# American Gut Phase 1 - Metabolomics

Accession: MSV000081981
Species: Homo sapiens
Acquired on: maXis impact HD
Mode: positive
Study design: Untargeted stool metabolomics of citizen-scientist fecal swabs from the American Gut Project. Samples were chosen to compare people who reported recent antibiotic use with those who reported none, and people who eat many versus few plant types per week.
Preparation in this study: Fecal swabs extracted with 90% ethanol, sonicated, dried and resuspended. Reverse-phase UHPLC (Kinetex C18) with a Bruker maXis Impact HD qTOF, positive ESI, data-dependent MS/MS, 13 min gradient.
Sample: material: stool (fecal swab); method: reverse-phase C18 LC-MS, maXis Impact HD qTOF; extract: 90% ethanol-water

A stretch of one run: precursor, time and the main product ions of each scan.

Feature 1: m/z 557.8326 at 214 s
m/z	87.0421	89.0586	90.0638	102.0666	133.0843	134.0869	144.0773	166.0901	175.0964	177.1108	188.0996	199.0929	199.1256	210.1144	221.1383	232.1309	243.1513	254.1426	265.1661	276.1569	525.3325	527.3246	538.3262	538.8280	539.3314	546.8409	547.3436	547.8513	549.3214	549.8234	550.3233	550.8042	555.3596	555.8533	557.8309
Abund	0.056	0.724	0.057	0.143	1.000	0.051	0.167	0.094	0.065	0.316	0.132	0.063	0.070	0.138	0.152	0.117	0.175	0.148	0.075	0.131	0.068	0.076	0.152	0.087	0.060	0.263	0.296	0.079	0.541	0.206	0.110	0.082	0.180	0.134	0.799

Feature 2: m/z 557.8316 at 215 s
m/z	80.0533	87.0437	89.0588	90.0625	102.0668	103.0357	124.0812	133.0855	144.0779	146.0940	155.0979	175.0975	177.1108	188.1035	199.1263	210.1172	221.1391	232.1295	243.1507	254.1411	265.1608	276.1594	295.6901	309.1866	320.1848	327.1910	538.3250	538.8282	546.8405	547.3459	547.8565	549.3173	549.8229	550.3239	555.8593	557.8349
Abund	0.071	0.049	0.653	0.069	0.091	0.054	0.071	1.000	0.044	0.051	0.163	0.061	0.490	0.049	0.088	0.153	0.233	0.167	0.102	0.095	0.111	0.067	0.044	0.047	0.054	0.045	0.046	0.051	0.163	0.146	0.072	0.271	0.219	0.073	0.059	0.358

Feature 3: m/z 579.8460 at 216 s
m/z	87.0424	89.0588	124.0805	131.0694	133.0845	134.0888	144.0749	166.0877	177.1126	188.1011	193.0475	199.1208	210.1143	219.1163	221.1376	232.1277	237.0726	254.1448	265.1613	276.1535	295.6890	298.1732	560.3417	560.8470	563.2736	568.8560	569.3579	569.8466	570.3498	570.8581	571.3314	571.8359	577.3676	577.8691	579.8448
Abund	0.075	1.000	0.104	0.102	0.880	0.106	0.100	0.107	0.536	0.257	0.172	0.172	0.102	0.076	0.313	0.275	0.100	0.146	0.101	0.104	0.088	0.080	0.081	0.080	0.076	0.833	0.254	0.102	0.075	0.080	0.551	0.466	0.299	0.323	0.741

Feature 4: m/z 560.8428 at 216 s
m/z	80.0539	87.0409	89.0586	91.0752	102.0671	103.0368	113.0588	117.0877	124.0786	131.0679	133.0850	134.0887	144.0779	155.0978	164.1075	177.1113	178.1156	199.1244	210.1199	219.1291	221.1378	239.1465	243.1498	265.1656	266.1745	283.1734	298.1612	327.2074	331.2022	397.2477	545.3207	549.3166	549.8246	550.3176	553.8322	557.8314
Abund	0.049	0.050	0.646	0.033	0.125	0.056	0.033	0.054	0.082	0.056	1.000	0.073	0.040	0.130	0.033	0.503	0.061	0.249	0.041	0.034	0.323	0.055	0.186	0.116	0.034	0.043	0.033	0.037	0.037	0.053	0.036	0.054	0.048	0.033	0.066	0.045

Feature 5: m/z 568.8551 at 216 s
m/z	87.0428	89.0587	103.0375	117.0875	124.0789	131.0730	133.0848	134.0895	144.0754	155.0985	161.1199	166.0879	175.0957	177.1114	178.1124	188.1034	199.1244	210.1182	221.1369	230.1531	232.1320	243.1480	252.1707	254.1406	265.1674	276.1552	295.6870	309.1931	353.2124	397.2363	485.2925	516.3187	560.3427	560.8387	567.3005	568.8561
Abund	0.144	0.730	0.075	0.063	0.102	0.064	1.000	0.058	0.086	0.096	0.048	0.161	0.099	0.573	0.093	0.105	0.190	0.109	0.398	0.056	0.098	0.200	0.048	0.146	0.104	0.066	0.095	0.066	0.075	0.079	0.049	0.047	0.053	0.094	0.338	0.192

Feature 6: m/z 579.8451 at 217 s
m/z	80.0537	87.0426	89.0592	117.0899	124.0810	133.0847	144.0746	177.1112	178.1116	188.1067	190.1221	193.0500	199.1227	210.1250	221.1370	232.1281	237.0764	243.1515	254.1344	265.1645	276.1572	298.1685	327.1988	397.2485	524.8246	560.3356	568.8528	569.3551	569.8575	571.3322	571.8369	572.3242	577.3163	577.3701	577.8648	579.8469
Abund	0.139	0.111	0.778	0.049	0.163	1.000	0.069	0.559	0.051	0.059	0.054	0.066	0.084	0.070	0.201	0.150	0.071	0.070	0.087	0.070	0.055	0.053	0.059	0.084	0.056	0.162	0.419	0.305	0.056	0.377	0.379	0.092	0.050	0.244	0.217	0.730

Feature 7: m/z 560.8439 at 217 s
m/z	80.0545	87.0435	89.0584	90.0651	102.0671	124.0803	131.0651	133.0844	134.0847	144.0725	155.0995	159.0505	164.1041	168.1065	175.1016	177.1110	181.0668	188.1084	199.0446	199.1214	199.1516	221.1364	241.1079	243.1532	261.1292	265.1638	267.1666	283.1775	309.1885	340.2275	423.1942	437.2402	512.8050	556.3074	557.8370	560.8444
Abund	0.191	0.170	0.708	0.042	0.096	0.226	0.058	0.906	0.105	0.046	0.169	0.042	0.070	0.045	0.089	1.000	0.049	0.061	0.040	0.191	0.053	0.281	0.043	0.249	0.045	0.089	0.041	0.063	0.050	0.042	0.050	0.050	0.045	0.053	0.090	0.074

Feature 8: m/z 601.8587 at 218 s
m/z	87.0428	89.0584	102.0654	103.0371	124.0782	131.0715	133.0838	134.0886	144.0776	166.0905	177.1114	188.1010	210.1154	221.1365	232.1322	254.1451	265.1623	276.1508	342.1989	427.7621	476.3153	538.8311	582.8658	590.8690	591.3726	591.8732	593.3497	593.8472	594.3452	599.3799	599.8843	601.8607
Abund	0.114	0.769	0.045	0.048	0.049	0.056	0.668	0.070	0.065	0.230	0.493	0.098	0.079	0.184	0.070	0.079	0.102	0.094	0.046	0.052	0.044	0.059	0.047	0.345	0.303	0.153	0.306	0.289	0.069	0.441	0.271	1.000

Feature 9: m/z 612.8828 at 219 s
m/z	89.0593	90.0627	102.0682	133.0852	134.0916	144.0767	155.0969	166.0895	177.1097	178.1151	188.1036	199.1226	210.1150	219.1234	221.1380	232.1293	243.1519	254.1423	265.1637	274.1817	295.6902	309.1876	317.7007	327.2023	353.2118	397.2416	582.3644	601.3308	604.3709	604.8698	610.3415	611.3317	612.8854
Abund	1.000	0.067	0.053	0.979	0.067	0.103	0.094	0.128	0.502	0.098	0.260	0.094	0.116	0.069	0.326	0.077	0.175	0.058	0.189	0.149	0.229	0.172	0.066	0.052	0.058	0.090	0.061	0.070	0.148	0.103	0.130	0.336	0.277

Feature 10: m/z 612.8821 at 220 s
m/z	87.0431	89.0585	90.0635	103.0382	117.0930	124.0790	131.0711	133.0853	134.0889	144.0777	166.0899	175.0963	177.1122	188.1027	199.1255	210.1148	212.1375	221.1366	232.1268	243.1505	254.1448	265.1638	276.1563	287.1750	295.6942	296.1833	309.1830	353.2153	397.2408	461.2639	485.2957	604.3713	604.8725	609.3384	611.3199	612.8810
Abund	0.045	0.719	0.063	0.044	0.044	0.075	0.062	1.000	0.047	0.047	0.099	0.082	0.466	0.124	0.150	0.067	0.045	0.388	0.115	0.121	0.075	0.085	0.074	0.067	0.096	0.042	0.056	0.100	0.063	0.047	0.055	0.065	0.073	0.047	0.188	0.190

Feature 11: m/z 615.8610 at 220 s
m/z	87.0449	89.0589	102.0699	131.0683	133.0842	134.0889	144.0791	155.0983	166.0875	175.0983	177.1087	179.1220	188.1030	191.9566	199.1221	221.1386	243.1557	245.9392	254.1393	265.1669	269.9362	283.1758	295.6919	309.1876	317.6984	326.2162	327.1977	353.2164	415.1921	582.8457	604.3701	604.8644	612.3148	612.8801	613.3763	613.8950
Abund	0.052	0.776	0.049	0.136	1.000	0.126	0.074	0.146	0.110	0.048	0.512	0.077	0.158	0.051	0.138	0.290	0.115	0.053	0.184	0.134	0.047	0.059	0.069	0.118	0.071	0.066	0.098	0.134	0.066	0.055	0.116	0.083	0.056	0.230	0.139	0.134

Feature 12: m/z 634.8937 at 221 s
m/z	80.0546	89.0586	90.0623	117.0918	124.0789	133.0846	144.0765	166.0876	177.1111	178.1090	188.0997	199.1249	210.1156	219.1159	221.1378	232.1302	243.1489	252.1665	265.1633	274.1751	276.1555	295.6883	296.1827	309.1909	317.7065	327.2007	353.2134	371.2293	383.7486	485.3046	591.3589	626.3749	631.3630	631.8663	633.3364	634.8955
Abund	0.095	0.590	0.129	0.108	0.047	1.000	0.068	0.112	0.582	0.052	0.095	0.135	0.070	0.042	0.260	0.085	0.250	0.042	0.152	0.040	0.068	0.101	0.058	0.055	0.061	0.048	0.046	0.038	0.046	0.045	0.045	0.046	0.072	0.118	0.291	0.384

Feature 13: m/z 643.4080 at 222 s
m/z	89.0592	131.0699	133.0849	144.0774	177.1112	178.1084	182.0835	213.1069	219.1289	221.1383	254.1427	255.1426	265.1637	295.6878	309.1935	342.1968	375.2361	626.3869	630.0714	634.8888	635.3936	635.9053	637.3760	637.8797	641.3429	641.5681	643.4089
Abund	0.654	0.206	0.701	0.124	0.339	0.066	0.061	0.109	0.057	0.188	0.075	0.058	0.168	0.083	0.116	0.089	0.065	0.078	0.066	0.320	0.370	0.121	0.262	0.077	0.059	0.063	1.000

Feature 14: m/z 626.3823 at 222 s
m/z	80.0526	89.0591	124.0814	131.0690	133.0848	144.0780	155.0956	177.1086	199.1245	212.9158	221.1369	243.1488	243.9415	246.9328	254.9264	265.1664	269.9386	271.9320	289.9476	309.9482	353.2197	375.2242	393.9755	397.2320	475.9821	520.9964	541.0119	542.0190	559.0132	622.0248	623.0325	623.8743	624.0367	624.3694	624.8686	626.3838
Abund	0.077	0.275	0.053	0.024	0.240	0.026	0.044	0.155	0.113	0.026	0.252	0.089	0.045	0.033	0.026	0.084	0.024	0.028	0.028	0.024	0.035	0.031	0.028	0.028	0.030	0.026	0.068	0.034	0.054	0.071	1.000	0.090	0.293	0.043	0.053	0.043

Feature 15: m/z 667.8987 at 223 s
m/z	89.0598	133.0857	134.0878	144.0775	155.0983	166.0871	177.1111	188.1000	210.1147	219.1245	221.1410	232.1281	237.0757	243.1506	276.1553	503.3017	569.3915	648.3887	652.4398	656.9097	657.4103	657.9067	658.4119	659.3845	659.8929	660.9051	665.2969	665.4175	665.9243	667.9016
Abund	0.587	1.000	0.072	0.212	0.077	0.156	0.369	0.125	0.081	0.077	0.081	0.111	0.156	0.089	0.084	0.070	0.062	0.079	0.062	0.563	0.260	0.128	0.103	0.396	0.345	0.094	0.069	0.859	0.796	0.992

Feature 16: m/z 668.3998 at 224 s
m/z	87.0423	89.0590	90.0633	117.0883	124.0813	131.0670	133.0849	134.0873	144.0753	166.0891	168.1118	175.0979	177.1104	221.1378	238.1616	243.1507	254.1449	265.1722	287.1786	295.6841	309.1905	353.2142	395.2273	458.7953	559.8343	615.3721	656.9150	657.4166	657.9138	659.3802	659.9040	665.4188	665.9211	666.3964	666.4263	668.4012
Abund	0.148	0.768	0.119	0.095	0.343	0.086	1.000	0.071	0.130	0.145	0.088	0.081	0.672	0.493	0.073	0.108	0.145	0.205	0.125	0.071	0.103	0.093	0.071	0.082	0.077	0.090	0.379	0.225	0.134	0.212	0.114	0.573	0.511	0.095	0.163	0.634

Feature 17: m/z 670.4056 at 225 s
m/z	87.0405	89.0587	133.0849	134.0851	144.0748	155.0975	177.1125	199.1241	200.1289	208.1373	221.1374	243.1511	250.1390	265.1667	276.1563	284.0087	287.1767	300.0915	303.1372	305.1607	309.6873	452.1844	459.2817	558.2554	577.1080	595.3379	604.3641	627.0700	659.3845	659.8832	663.9038	666.8911	667.3455	667.9046	668.4023	668.8928
Abund	0.157	0.537	1.000	0.087	0.064	0.098	0.411	0.065	0.057	0.064	0.092	0.218	0.056	0.072	0.079	0.056	0.188	0.056	0.059	0.059	0.067	0.057	0.111	0.067	0.065	0.079	0.054	0.062	0.072	0.059	0.059	0.090	0.056	0.165	0.126	0.070

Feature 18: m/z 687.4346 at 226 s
m/z	89.0569	103.0715	117.0955	128.1535	133.0856	134.0878	144.0726	166.0907	177.1125	179.1221	183.1163	184.0986	188.1064	199.1277	221.1381	237.0700	243.0500	254.1463	261.1341	267.1884	269.1156	415.0864	441.2690	554.9853	611.3318	637.3378	644.8777	659.4017	678.9175	679.4275	679.9162	679.9591	681.4038	681.8878	685.3771	687.4364
Abund	0.522	0.177	0.200	0.119	0.652	0.119	0.200	0.184	0.352	0.119	0.106	0.103	0.168	0.281	0.313	0.129	0.126	0.113	0.116	0.103	0.110	0.106	0.110	0.119	0.113	0.106	0.116	0.106	0.335	0.139	0.235	0.168	0.158	0.352	0.174	1.000

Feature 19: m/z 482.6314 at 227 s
m/z	80.0550	87.0419	89.0589	102.0674	109.0557	117.0918	124.0788	133.0401	133.0850	144.0750	146.0924	155.0963	166.0885	173.0828	177.1111	188.1033	199.1225	210.1153	215.1286	216.1268	221.1386	232.1313	239.1478	243.1117	243.1575	251.0787	254.1448	256.1594	276.1609	289.2093	292.8501	322.1756
Abund	0.120	0.104	1.000	0.162	0.051	0.067	0.103	0.054	0.856	0.178	0.112	0.315	0.307	0.053	0.679	0.413	0.211	0.124	0.273	0.108	0.386	0.073	0.073	0.053	0.125	0.059	0.055	0.051	0.086	0.067	0.065	0.071

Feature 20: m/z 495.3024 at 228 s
m/z	80.0539	87.0429	89.0584	90.0636	102.0659	124.0801	131.0678	133.0846	144.0749	146.0927	155.0970	163.0968	166.0904	175.0957	177.1114	178.1233	185.0390	185.1179	188.1014	199.0922	210.1064	215.1262	221.1370	232.1334	243.1499	254.1447	265.1609	287.1699	396.3358	414.3339	415.3404	479.2884	483.9526	495.3076
Abund	0.141	0.057	0.592	0.093	0.119	0.134	0.081	1.000	0.149	0.196	0.326	0.054	0.157	0.072	0.466	0.078	0.058	0.077	0.125	0.068	0.061	0.295	0.200	0.211	0.105	0.173	0.091	0.099	0.131	0.165	0.079	0.075	0.060	0.056

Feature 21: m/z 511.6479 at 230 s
m/z	80.0541	89.0585	102.0676	124.0805	125.0976	133.0844	144.0788	146.0916	155.0967	166.0899	168.1040	177.1128	188.1020	189.1098	197.1136	199.1228	210.1148	215.1264	216.1308	221.1365	232.1287	241.1431	243.1497	254.1383	259.1560	265.1674	269.1199	303.1806	309.1927	347.2040	391.2362	435.2572	479.2867	497.2964	503.2871
Abund	0.081	0.345	0.096	0.075	0.029	0.349	0.069	0.044	0.110	0.090	0.102	0.314	0.122	0.036	0.054	0.075	0.094	1.000	0.074	0.199	0.062	0.044	0.031	0.038	0.124	0.052	0.052	0.031	0.035	0.043	0.040	0.028	0.295	0.222	0.028

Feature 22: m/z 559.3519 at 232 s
m/z	89.0581	133.0851	177.1135	197.1138	215.1270	216.1298	241.1405	259.1544	260.1570	303.1801	347.2024	391.2345	523.3111	524.3158	541.3211	542.3243	543.3300	557.2953	557.3293	559.3538
Abund	0.101	0.065	0.038	0.042	1.000	0.132	0.045	0.178	0.021	0.097	0.064	0.023	0.148	0.079	0.271	0.094	0.021	0.023	0.027	0.111

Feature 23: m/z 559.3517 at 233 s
m/z	89.0592	133.0849	177.1083	197.1181	215.1273	216.1305	241.1370	259.1513	260.1550	303.1814	304.1842	347.2082	435.2607	523.3122	524.3142	541.3204	542.3328	557.3087	557.6465	559.3519
Abund	0.078	0.077	0.023	0.045	1.000	0.125	0.038	0.183	0.042	0.130	0.035	0.079	0.030	0.233	0.075	0.302	0.033	0.032	0.043	0.205

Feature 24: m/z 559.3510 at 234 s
m/z	89.0585	102.0655	117.0879	124.0791	125.0922	133.0853	144.0742	155.1004	166.0896	177.1110	188.1036	189.1074	199.1224	215.1260	216.1306	221.1356	232.1235	241.1469	243.1502	259.1519	260.1569	303.1771	304.1833	347.2048	375.2029	393.2177	479.2818	523.3112	524.3182	541.3187	542.3235	543.3170	557.3143	557.6435	559.3480
Abund	0.154	0.031	0.021	0.022	0.023	0.214	0.026	0.024	0.032	0.085	0.053	0.022	0.023	1.000	0.080	0.054	0.023	0.021	0.023	0.134	0.030	0.131	0.029	0.041	0.022	0.028	0.030	0.228	0.041	0.235	0.045	0.027	0.062	0.047	0.231

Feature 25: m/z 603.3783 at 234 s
m/z	87.0443	89.0590	125.0943	133.0835	177.1107	189.1099	197.1176	215.1266	216.1275	241.1427	259.1522	303.1794	347.2077	391.2297	435.2632	479.2780	567.3353	568.3403	585.3488	586.3573	603.3798
Abund	0.025	0.072	0.038	0.073	0.067	0.023	0.041	1.000	0.108	0.024	0.171	0.166	0.040	0.052	0.023	0.023	0.159	0.052	0.188	0.074	0.228

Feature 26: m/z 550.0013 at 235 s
m/z	80.0542	87.0426	88.0462	89.0588	102.0665	117.0924	124.0789	131.0681	131.8918	133.0844	134.0673	142.0957	143.0691	144.0776	146.0936	155.0975	156.1044	168.1102	177.1125	199.1217	200.1344	210.1157	214.1234	221.1364	226.1428	265.1678	266.1732	287.1333	287.1641	300.1888	353.2077	353.2382	493.9971	537.9618	547.2391	548.3055
Abund	0.154	0.120	0.048	1.000	0.287	0.106	0.452	0.129	0.076	0.870	0.044	0.057	0.054	0.047	0.126	0.244	0.065	0.083	0.623	0.262	0.046	0.088	0.046	0.389	0.051	0.068	0.048	0.045	0.071	0.048	0.064	0.048	0.057	0.045	0.080	0.057

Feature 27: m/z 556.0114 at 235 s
m/z	80.0534	87.0418	89.0577	102.0667	117.0864	119.0860	124.0803	131.0681	133.0845	134.0893	146.0939	155.0956	166.0890	177.1096	188.1075	193.1043	199.1219	210.1156	215.1277	216.1328	221.1379	243.1528	254.1401	259.1539	261.1321	265.1587	276.1590	294.8253	303.1830	324.1791	347.2102	391.2313	523.3132	524.3040	541.3194	553.3284
Abund	0.071	0.125	0.513	0.125	0.105	0.065	0.211	0.094	0.657	0.090	0.083	0.065	0.117	0.371	0.153	0.071	0.144	0.067	1.000	0.152	0.234	0.269	0.070	0.186	0.074	0.091	0.080	0.105	0.180	0.083	0.102	0.079	0.308	0.072	0.303	0.068

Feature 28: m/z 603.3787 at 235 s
m/z	89.0588	125.0960	133.0847	197.1160	215.1270	216.1316	259.1533	260.1527	303.1790	347.2074	567.3362	568.3417	585.3474	586.3494	587.3522	603.3769
Abund	0.069	0.044	0.101	0.052	1.000	0.125	0.213	0.027	0.139	0.057	0.154	0.069	0.202	0.066	0.027	0.225

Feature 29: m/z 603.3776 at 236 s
m/z	89.0593	125.0964	133.0852	215.1273	216.1312	241.1411	259.1540	260.1532	303.1806	347.2084	391.2297	567.3410	568.3414	585.3472	586.3562	601.3322	601.6598	603.3798
Abund	0.153	0.027	0.105	1.000	0.052	0.058	0.098	0.028	0.143	0.073	0.023	0.119	0.045	0.202	0.049	0.057	0.021	0.175

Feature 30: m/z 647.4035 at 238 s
m/z	89.0587	125.0949	133.0876	177.1093	197.1171	215.1270	216.1298	241.1454	259.1526	303.1795	304.1837	347.2076	391.2377	611.3580	612.3661	629.3732	630.3822	647.4053
Abund	0.079	0.025	0.106	0.033	0.036	1.000	0.119	0.029	0.170	0.115	0.029	0.057	0.026	0.143	0.048	0.115	0.052	0.289

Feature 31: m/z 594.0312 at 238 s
m/z	80.0511	87.0433	89.0585	113.0587	124.0797	131.0696	133.0844	134.0882	155.1004	161.1254	168.1066	175.0928	177.1100	191.0806	210.1136	221.1010	221.1418	222.1422	230.1485	232.1497	243.1551	252.1674	254.1526	261.1583	265.1627	271.1863	285.8404	309.1941	311.1849	485.2898	583.3428	590.2408	591.2108	591.2867	591.3339	591.6517
Abund	0.113	0.197	0.612	0.162	0.117	0.087	1.000	0.109	0.233	0.054	0.187	0.067	0.680	0.071	0.065	0.081	0.176	0.055	0.054	0.078	0.144	0.057	0.073	0.103	0.227	0.076	0.059	0.149	0.055	0.060	0.084	0.055	0.084	0.055	0.079	0.094

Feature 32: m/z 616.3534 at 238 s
m/z	80.0545	87.0433	89.0579	103.0375	133.0845	144.0790	166.0903	177.1114	185.1161	185.9519	188.1035	199.1242	215.1293	221.1383	243.1458	243.9387	245.9350	246.9227	247.9358	259.1532	265.1613	267.9391	269.9360	289.9413	295.6874	309.9509	311.9474	331.9487	397.2503	413.9790	455.9824	477.9901	540.0029	572.5070	599.3397	616.3562
Abund	0.233	0.240	0.930	0.206	1.000	0.272	0.571	0.767	0.233	0.171	0.185	0.342	0.809	0.592	0.303	0.310	0.355	0.261	0.195	0.251	0.233	0.213	0.185	0.230	0.188	0.213	0.216	0.178	0.300	0.251	0.247	0.408	0.352	0.174	0.171	0.746

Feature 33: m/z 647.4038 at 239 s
m/z	89.0588	125.0958	133.0838	166.0868	171.1016	177.1087	188.1028	197.1161	215.1270	216.1311	221.1412	241.1442	259.1535	303.1845	304.1788	347.2066	567.3369	611.3612	629.3755	630.3708	644.0208	647.4016
Abund	0.061	0.044	0.128	0.022	0.022	0.028	0.022	0.055	1.000	0.196	0.046	0.050	0.153	0.083	0.032	0.091	0.023	0.094	0.154	0.056	0.026	0.279

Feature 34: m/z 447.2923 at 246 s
m/z	87.0904	119.0884	120.0817	149.0236	149.0956	161.1310	171.0975	178.1124	193.0495	213.1546	215.1299	216.1291	229.1248	237.0732	260.0749	260.1541	261.1608	285.2231	292.9740	303.0878	303.3614	305.0975	322.1251	386.0937	403.1164	427.2411	427.3498	428.2462	428.3153	429.1171	429.3279	430.3141	431.3209	444.2503	445.2219	447.2914
Abund	0.018	0.017	0.021	0.036	0.022	0.023	0.019	0.020	0.065	0.020	0.038	0.017	0.017	0.022	0.021	0.017	0.018	0.022	0.019	0.017	0.023	0.020	0.024	0.019	0.019	0.031	0.017	0.036	0.138	0.022	0.054	0.022	0.027	0.018	0.025	1.000

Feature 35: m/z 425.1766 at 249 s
m/z	83.0870	86.0705	89.0606	97.0987	109.0979	114.0566	115.0746	117.0942	121.0758	121.0987	127.0733	136.1090	147.0802	165.0867	169.1176	170.1330	177.1114	188.1231	197.1443	215.1242	243.1054	262.1521	295.1203	305.1054	305.1388	328.2075	340.1901	346.1843	365.1469	366.1530	367.1759	370.2437	405.1250	407.0788	423.2140	425.1733
Abund	0.081	0.106	0.108	0.076	0.066	0.076	0.061	0.088	0.096	0.103	0.071	0.061	0.069	0.071	0.066	0.086	0.061	0.123	0.064	0.093	0.074	0.064	0.096	0.079	0.066	0.066	0.071	0.061	0.135	0.066	0.111	0.079	0.091	0.064	0.093	1.000

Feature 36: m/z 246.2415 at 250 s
m/z	103.0920	106.0828	124.0837	159.1166	162.9765	176.9942	202.2186	219.9030	225.1251	228.2259	246.2444
Abund	0.044	0.064	0.137	0.051	0.066	0.053	0.051	0.046	0.069	0.066	1.000

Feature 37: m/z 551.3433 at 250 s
m/z	89.0577	102.0631	106.0465	115.9620	117.0921	129.0691	133.0821	134.0869	146.0945	149.0606	168.1044	175.0933	177.1095	194.1368	195.1032	199.1312	199.1697	200.1378	205.1566	243.1586	265.1436	271.1447	299.0427	331.2196	348.1889	463.2831	469.3207	481.2724	513.7911	535.8019	548.3069	549.1650	549.3066	549.3340	549.3784	551.3356
Abund	0.071	0.051	0.061	0.063	0.148	0.052	0.118	0.068	0.073	0.054	0.056	0.056	0.056	0.061	0.052	1.000	0.056	0.145	0.056	0.077	0.056	0.073	0.056	0.124	0.078	0.052	0.066	0.082	0.052	0.056	0.197	0.052	0.091	0.094	0.052	0.138

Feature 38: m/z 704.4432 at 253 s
m/z	89.0588	133.0855	135.0984	155.0984	167.1026	175.0948	177.1107	185.1146	186.1062	199.1304	204.9495	229.1410	230.1467	233.1165	273.1687	283.1209	317.1933	326.1767	361.2140	425.2292	457.2641	505.2108	526.7748	559.8528	627.0097	643.7426	644.0158	669.3961	669.9745	670.4137	685.2647	687.4069	688.4105	701.4517	702.9113	704.4467
Abund	0.135	0.177	0.037	0.044	0.069	0.038	0.100	0.041	0.045	0.045	0.040	0.809	0.122	0.051	0.154	0.048	0.144	0.040	0.076	0.048	0.047	0.038	0.049	0.045	0.051	0.065	0.111	0.076	0.047	0.069	0.047	0.130	0.113	0.048	0.052	1.000

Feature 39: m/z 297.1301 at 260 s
m/z	91.0544	95.0834	96.0875	113.0954	133.0976	155.0381	155.1093	155.1423	159.0767	168.8496	175.1083	199.1808	201.1572	214.0375	215.1298	235.1302	237.1071	245.1519	245.2284	276.8662	295.1464	295.1822	295.2129	297.1269
Abund	0.049	0.067	0.072	0.059	0.049	0.067	0.070	0.059	0.054	0.072	0.059	0.101	0.085	0.044	0.082	0.075	0.080	0.041	0.049	0.070	0.291	0.075	0.072	1.000

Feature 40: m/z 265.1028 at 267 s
m/z	98.9843	127.1078	157.0055	202.0670	249.1768	265.1045
Abund	0.128	0.069	0.066	0.076	0.080	1.000
